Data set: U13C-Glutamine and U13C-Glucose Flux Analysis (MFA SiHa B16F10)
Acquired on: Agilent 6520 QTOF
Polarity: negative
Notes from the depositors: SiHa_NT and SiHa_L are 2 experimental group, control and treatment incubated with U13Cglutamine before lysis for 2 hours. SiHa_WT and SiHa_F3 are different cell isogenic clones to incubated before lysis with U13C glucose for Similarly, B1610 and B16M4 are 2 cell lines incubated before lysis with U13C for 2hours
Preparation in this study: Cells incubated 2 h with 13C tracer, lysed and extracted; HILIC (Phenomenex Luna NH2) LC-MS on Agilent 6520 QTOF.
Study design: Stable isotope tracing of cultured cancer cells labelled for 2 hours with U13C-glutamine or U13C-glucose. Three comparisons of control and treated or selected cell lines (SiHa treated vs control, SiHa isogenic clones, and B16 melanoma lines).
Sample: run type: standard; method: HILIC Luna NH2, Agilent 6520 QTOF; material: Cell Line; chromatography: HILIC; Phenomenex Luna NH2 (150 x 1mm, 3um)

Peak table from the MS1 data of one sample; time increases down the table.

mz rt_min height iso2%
345.089 9.47 1.2e3 -
599.232 9.47 9.0e2 -
304.060 9.48 1.1e3 -
199.168 9.48 7.9e2 -
442.134 9.50 1.1e3 -
211.076 9.53 1.6e3 -
361.185 9.53 8.4e2 -
263.105 9.53 7.9e2 -
318.149 9.55 9.2e2 -
274.052 9.57 1.4e3 -
233.046 9.58 1.8e3 -
266.153 9.62 7.7e2 -
177.041 9.63 1.8e3 -
266.150 9.63 9.9e2 -
367.239 9.65 1.0e3 -
443.131 9.68 1.4e3 -
211.075 9.68 1.4e3 -
261.059 9.68 9.9e2 -
289.060 9.70 1.6e3 -
997.012 9.70 1.4e3 -
327.019 9.70 8.7e2 -
288.067 9.70 8.2e2 -
465.160 9.72 1.4e3 -
389.308 9.72 9.7e2 -
209.067 9.75 1.2e3 -
258.921 9.75 1.1e3 -
272.101 9.77 8.4e2 -
339.033 9.77 8.3e2 -
241.216 9.77 7.7e2 -
351.104 9.78 7.8e2 -
1002.923 9.82 9.0e2 -
263.004 9.83 7.8e2 -
233.047 9.85 1.7e3 -
345.092 9.85 1.3e3 -
235.181 9.85 1.3e3 -
288.908 9.88 1.5e3 -
233.923 9.88 1.4e3 -
351.109 9.88 7.9e2 -
318.145 9.95 8.3e2 -
336.900 9.97 9.2e2 -
